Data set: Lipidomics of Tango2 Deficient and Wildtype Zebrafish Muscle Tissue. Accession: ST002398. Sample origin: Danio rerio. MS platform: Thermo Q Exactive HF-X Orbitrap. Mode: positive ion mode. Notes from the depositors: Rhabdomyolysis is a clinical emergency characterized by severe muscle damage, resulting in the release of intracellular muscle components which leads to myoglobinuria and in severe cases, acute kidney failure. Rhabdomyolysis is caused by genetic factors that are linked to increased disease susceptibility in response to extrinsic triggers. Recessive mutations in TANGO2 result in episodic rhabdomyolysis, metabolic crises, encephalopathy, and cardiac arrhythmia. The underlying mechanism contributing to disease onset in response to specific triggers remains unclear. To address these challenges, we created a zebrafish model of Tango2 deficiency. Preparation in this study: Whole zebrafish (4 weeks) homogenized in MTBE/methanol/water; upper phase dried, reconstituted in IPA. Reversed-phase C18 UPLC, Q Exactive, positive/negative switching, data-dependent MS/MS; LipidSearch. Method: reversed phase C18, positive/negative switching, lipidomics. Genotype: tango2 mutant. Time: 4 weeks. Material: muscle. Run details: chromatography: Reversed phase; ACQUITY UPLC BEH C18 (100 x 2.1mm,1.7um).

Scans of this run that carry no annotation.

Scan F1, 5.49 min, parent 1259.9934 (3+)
272.1721/100;563.2928/69;970.5118/69;400.2307/66;1069.5801/59;1301.6698/56;823.4462/54;1432.7181/52;1200.6228/43;263.0883/43;676.3779/40;1545.8086/40;1302.6798/39;1433.7169/38

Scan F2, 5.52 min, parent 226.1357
226.1359/100;173.1327/1;95.0860/1;81.0705/1;208.1248/1;218.7702/1;180.1745/1;151.0882/1;184.0889/1;107.0858/1

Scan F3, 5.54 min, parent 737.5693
737.5700/100;184.0729/3;60.9181/1;701.1736/1;135.0804/1;701.0556/1;60.9212/1

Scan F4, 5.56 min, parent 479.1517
97.0112/100;479.1519/7

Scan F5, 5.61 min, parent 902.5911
184.0736/100;86.0970/7;125.0004/3;104.1078/1

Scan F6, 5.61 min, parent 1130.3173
239.0954/100;299.0621/95;359.0282/93;355.0701/79;225.0432/68;167.0557/65;91.0579/55;285.0102/38;149.0451/36;300.0620/34;361.0262/33;356.0712/31;360.0290/29;221.0847/29

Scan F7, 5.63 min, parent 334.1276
294.1152/100;314.1214/72;334.1277/34;317.2847/5;95.0860/4;274.1096/4;109.1016/3;81.0705/3;123.1173/2;67.0552/1;135.1166/1;137.1324/1;121.1013/1

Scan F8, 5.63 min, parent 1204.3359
299.0623/100;239.0955/83;359.0287/78;225.0431/64;167.0557/62;355.0704/54;91.0581/36;149.0452/35;221.0846/32;360.0293/30;285.0100/28;300.0637/24;301.0600/24;240.0978/22

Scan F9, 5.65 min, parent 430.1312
97.0112/100;430.1305/5

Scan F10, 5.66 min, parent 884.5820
184.0736/100;86.0971/8;125.0001/3;301.6830/1

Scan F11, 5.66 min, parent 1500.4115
239.0951/100;299.0621/94;225.0429/69;359.0284/64;355.0692/52;167.0556/46;285.0108/27;149.0452/26;221.0852/26;300.0620/22;240.0957/22;356.0725/18;709.6555/17;301.0592/17

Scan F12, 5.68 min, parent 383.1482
383.1481/100;343.1357/29;363.1420/14;81.0706/2;210.0909/1;109.1017/1;327.0793/1;360.0311/1;95.0863/1

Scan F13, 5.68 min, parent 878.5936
184.0736/100;86.0971/7;125.0000/2;185.0768/2

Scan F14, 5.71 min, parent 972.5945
755.5228/100;771.5168/29;86.0970/18;879.5163/15;701.4408/14;215.7521/8;146.9823/6;429.2980/4;938.5846/4;825.4285/2;184.0743/2;884.5045/2;389.2672/2;445.2945/1

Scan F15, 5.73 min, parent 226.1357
226.1359/100;208.1244/1;180.1747/1;151.0888/1;163.1491/1;81.0704/1

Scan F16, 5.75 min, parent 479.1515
97.0112/100;479.1519/7

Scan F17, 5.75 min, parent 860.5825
184.0736/100;86.0971/7;125.0003/3;119.0859/2;185.0776/2;89.0605/1;60.0814/1;317.2479/1

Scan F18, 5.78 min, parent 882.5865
184.0736/100;86.0971/6;119.0859/3;125.0003/3;135.0807/2;741.5126/1;91.0544/1

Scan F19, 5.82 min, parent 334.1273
294.1152/100;314.1214/76;334.1277/36;274.1096/4;95.0859/2;317.2843/2;109.1013/2;81.0707/2;295.1175/1

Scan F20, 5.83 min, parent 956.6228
739.5496/100;755.5269/99;86.0971/27;215.1384/15;773.5226/14;413.3238/11;879.5169/10;373.2936/6;863.5523/5;184.0741/4;429.3038/4;922.6100/4;737.5062/3;355.2801/3

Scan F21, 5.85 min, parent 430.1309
97.0112/100;430.1313/6;311.2962/1

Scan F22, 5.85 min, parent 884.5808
184.0736/100;86.0970/9;701.4220/4;125.0002/3;667.4917/2;701.5406/2;185.0770/2;104.1075/1

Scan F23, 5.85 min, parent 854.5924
184.0736/100;86.0970/7;125.0002/2;185.0769/1;60.0814/1;104.1075/1

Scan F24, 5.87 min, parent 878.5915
184.0736/100;86.0971/8;125.0001/3;217.0302/2;755.5189/1;695.5049/1;104.1074/1

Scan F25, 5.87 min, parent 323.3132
323.3135/100;323.1461/2

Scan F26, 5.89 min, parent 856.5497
184.0737/100;387.2897/24;331.2636/21;715.5302/14;185.0771/11;86.0970/9;175.1483/8;81.0706/4;289.2168/4;186.0779/3;95.0860/3;79.0548/3;131.0862/3;133.1013/3

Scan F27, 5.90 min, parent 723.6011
723.6022/100;184.0734/2;301.6805/1;60.9209/1;59.0498/1;89.0607/1

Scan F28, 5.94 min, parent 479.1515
97.0112/100;479.1516/8

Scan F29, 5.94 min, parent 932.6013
184.0737/100;86.0971/10;731.5259/5;214.9909/4;715.5502/4;125.0001/3;104.1075/1;932.5936/1

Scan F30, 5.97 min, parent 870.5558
184.0737/100;86.0971/8;125.0001/3;104.1076/1;687.5027/1

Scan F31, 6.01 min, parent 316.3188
316.3190/100;213.2043/1

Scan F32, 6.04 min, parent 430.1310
97.0112/100;430.1318/6;215.1311/3;311.2944/1

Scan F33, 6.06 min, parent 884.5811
184.0737/100;86.0971/9;125.0003/3;667.4867/2

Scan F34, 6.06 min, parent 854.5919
184.0737/100;86.0970/6;125.0004/2;60.0816/1;104.1074/1

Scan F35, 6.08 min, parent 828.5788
184.0737/100;86.0971/6;125.0001/2;60.0816/2

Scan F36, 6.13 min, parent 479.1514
97.0112/100;479.1518/7;215.6758/2;215.6493/1

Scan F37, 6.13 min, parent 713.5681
713.5706/100;184.0736/1;95.0862/1;159.1175/1;67.0550/1;60.9208/1;81.0704/1;109.1016/1;147.1174/1;702.2254/1;253.1964/1

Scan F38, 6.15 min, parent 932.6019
184.0736/100;86.0971/8;715.5499/4;125.0002/3;731.5314/3;762.4732/2

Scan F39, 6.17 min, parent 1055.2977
299.0621/100;239.0951/80;355.0705/75;359.0286/66;167.0557/59;73.0475/52;225.0430/52;91.0579/47;356.0716/40;285.0101/38;300.0622/35;360.0285/30;221.0847/30;149.0450/27

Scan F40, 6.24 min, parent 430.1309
97.0112/100;430.1316/6;215.1429/3

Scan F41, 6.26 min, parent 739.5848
739.5860/100;184.0740/1;60.9239/1;59.0612/1;701.3218/1;102.0918/1;89.0605/1

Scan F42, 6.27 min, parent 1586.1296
663.5733/100;664.5755/94;637.5560/90;681.5823/89;655.5670/89;815.5111/81;638.5608/78;682.5864/74;656.5717/74;253.1955/32;381.3170/25;159.1174/22;145.1014/17;271.2069/12

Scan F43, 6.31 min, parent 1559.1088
637.5566/100;655.5673/90;253.1958/12;619.5449/10;381.3150/10;159.1171/7;673.5764/6;841.5269/6;842.5295/6;145.1015/5;213.1635/4;271.2058/4;363.3048/3;255.2108/3

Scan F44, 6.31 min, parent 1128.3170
299.0622/100;359.0290/91;239.0953/85;355.0705/83;167.0556/53;225.0431/52;285.0103/34;91.0579/32;221.0847/30;149.0453/25;429.0897/25;415.0360/17;344.9765/15;281.0515/13

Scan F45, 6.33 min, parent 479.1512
97.0112/100;479.1523/8

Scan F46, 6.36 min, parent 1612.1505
664.5758/100;663.5721/100;681.5822/96;682.5865/83;841.5241/47;815.5090/45;253.1953/18;381.3154/14;159.1172/11;645.5599/10;145.1015/9;646.5685/9;363.3050/6;301.6849/6

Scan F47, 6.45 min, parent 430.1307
97.0112/100;430.1322/6

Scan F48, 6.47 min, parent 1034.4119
135.0808/100;295.1333/86;255.1020/68;251.1437/51;973.3957/42;549.2283/23;211.1120/14;509.1980/13;879.3561/10;625.2639/10;345.1851/10;839.3235/8;763.2896/6;161.0601/5

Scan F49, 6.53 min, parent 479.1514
97.0112/100;479.1523/8;217.8676/2

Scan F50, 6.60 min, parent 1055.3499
299.0621/100;355.0709/90;1055.3436/86;239.0955/74;73.0475/69;359.0290/56;167.0558/49;225.0434/46;356.0705/42;149.0453/42;91.0580/36;300.0623/35;285.0101/34;360.0297/29

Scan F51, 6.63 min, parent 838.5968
184.0737/100;86.0970/6;125.0003/3;185.0780/2;135.0806/1;60.0814/1

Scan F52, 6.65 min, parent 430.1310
97.0112/100;430.1319/6

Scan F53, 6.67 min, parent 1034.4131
135.0807/100;295.1334/82;255.1021/68;251.1436/57;973.3967/36;549.2305/16;211.1123/13;345.1847/12;509.1990/11;839.3235/11;625.2511/8;879.3448/7;161.0598/6;763.2858/5

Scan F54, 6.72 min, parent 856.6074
184.0737/100;86.0970/5;215.1074/5;125.0003/3;387.2902/1;331.2633/1;104.1075/1;185.0768/1;60.0814/1

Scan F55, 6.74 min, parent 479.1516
97.0112/100;479.1526/7

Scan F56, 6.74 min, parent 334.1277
294.1153/100;314.1215/77;334.1277/39;274.1093/4;216.8803/2

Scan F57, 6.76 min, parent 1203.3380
299.0619/100;239.0952/78;359.0290/67;167.0557/56;225.0431/53;355.0703/52;300.0631/30;149.0451/29;285.0100/28;91.0581/27;360.0287/27;221.0852/25;356.0697/22;240.0959/18

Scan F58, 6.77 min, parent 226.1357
226.1359/100;208.1250/1;151.0882/1;218.7653/1;184.0734/1;184.0893/1

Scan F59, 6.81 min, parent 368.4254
368.4255/100;60.0815/1

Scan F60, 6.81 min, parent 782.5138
184.0737/100;86.0971/8;125.0002/4;60.0815/2;104.1075/1;227.2008/1

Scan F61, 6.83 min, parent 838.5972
184.0738/100;86.0971/7;125.0001/3;60.0815/1;60.9239/1

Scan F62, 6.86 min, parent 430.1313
97.0112/100;430.1315/6

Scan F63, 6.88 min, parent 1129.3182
299.0623/100;239.0952/89;359.0289/83;355.0706/76;225.0433/60;167.0555/57;91.0580/39;360.0293/39;285.0104/37;149.0452/33;300.0626/32;356.0704/30;221.0851/27;240.0966/22

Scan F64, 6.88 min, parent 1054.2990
299.0621/100;355.0703/76;359.0288/67;239.0953/67;167.0558/46;225.0432/44;73.0475/39;91.0580/36;285.0100/31;149.0452/26;221.0849/23;415.0369/21;344.9767/16;429.0890/15

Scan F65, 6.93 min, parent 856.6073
184.0737/100;86.0971/6;125.0001/2;60.0814/1

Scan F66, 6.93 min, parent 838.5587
184.0736/100;86.0971/7;125.0000/3;215.2680/2;60.0814/2

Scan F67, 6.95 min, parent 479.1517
97.0112/100;479.1521/8

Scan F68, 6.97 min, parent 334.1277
294.1153/100;314.1215/74;334.1277/35;274.1089/4;95.0860/1

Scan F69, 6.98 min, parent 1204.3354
299.0624/100;239.0952/81;359.0288/64;225.0432/57;167.0560/57;355.0705/52;285.0104/33;149.0451/32;300.0633/30;91.0579/30;360.0297/25;221.0846/24;301.0589/22;356.0706/18

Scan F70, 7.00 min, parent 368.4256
368.4257/100;60.0815/1

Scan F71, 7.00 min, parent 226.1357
226.1359/100;208.1249/1;184.0733/1;151.0883/1

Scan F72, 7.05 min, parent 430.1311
97.0112/100;430.1314/6;184.0736/1

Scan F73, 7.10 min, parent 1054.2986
299.0621/100;355.0702/86;239.0954/74;359.0291/67;225.0432/46;167.0557/44;73.0475/40;285.0104/34;91.0580/32;149.0450/26;221.0844/22;415.0367/20;344.9767/16;281.0521/15

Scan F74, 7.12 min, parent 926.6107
709.5388/100;184.0738/51;725.5330/27;86.0970/22;833.5314/20;655.4565/12;146.9819/5;892.6154/4;779.4492/4;429.2979/3;125.0002/3;838.5184/2;71.0736/2;701.4169/2

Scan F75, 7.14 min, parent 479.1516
97.0112/100;479.1523/7

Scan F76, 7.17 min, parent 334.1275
294.1151/100;314.1214/74;334.1276/36;274.1087/3;216.8696/2;95.0860/1

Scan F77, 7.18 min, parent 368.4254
368.4261/100;60.0816/1

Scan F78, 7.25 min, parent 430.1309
97.0112/100;430.1323/6

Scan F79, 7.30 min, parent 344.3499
344.3503/100;241.2350/1

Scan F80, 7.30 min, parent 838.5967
184.0736/100;86.0970/8;125.0003/3;60.0814/1

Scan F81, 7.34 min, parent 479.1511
97.0112/100;479.1523/8;215.5926/1

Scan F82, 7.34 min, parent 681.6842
344.3505/100;381.3844/7;645.6286/7;100.1124/4;343.3505/2;364.3589/2;105.0704/2;384.3301/2

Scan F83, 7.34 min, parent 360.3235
360.3192/100;60.9258/7;91.0546/3

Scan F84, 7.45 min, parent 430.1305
97.0112/100;430.1315/6

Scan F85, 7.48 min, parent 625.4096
105.0704/100;119.0497/2;79.0549/2;165.0915/2

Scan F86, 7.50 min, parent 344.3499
344.3503/100

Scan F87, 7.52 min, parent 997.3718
997.3699/100;702.7426/18;86.0970/12;635.6667/10;573.2052/10;294.3293/9;271.7451/9;98.8981/9

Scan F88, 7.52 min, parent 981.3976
981.3990/100;299.0620/6;359.0294/5;355.0706/4;73.0476/3;239.0962/3;167.0558/3;149.0448/3;225.0443/2;119.0863/2;91.0581/2;360.0304/2;285.0115/2;300.0634/2

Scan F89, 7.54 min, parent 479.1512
97.0112/100;479.1520/9

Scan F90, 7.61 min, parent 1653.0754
184.0736/100;185.0771/6;125.0002/4;826.5420/2;827.5422/2;198.0895/1

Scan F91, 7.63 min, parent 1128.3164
299.0621/100;359.0288/90;355.0702/85;239.0953/83;225.0432/56;167.0558/52;91.0580/36;285.0100/34;429.0894/28;221.0848/28;149.0449/24;415.0374/18;344.9771/16;418.9962/15
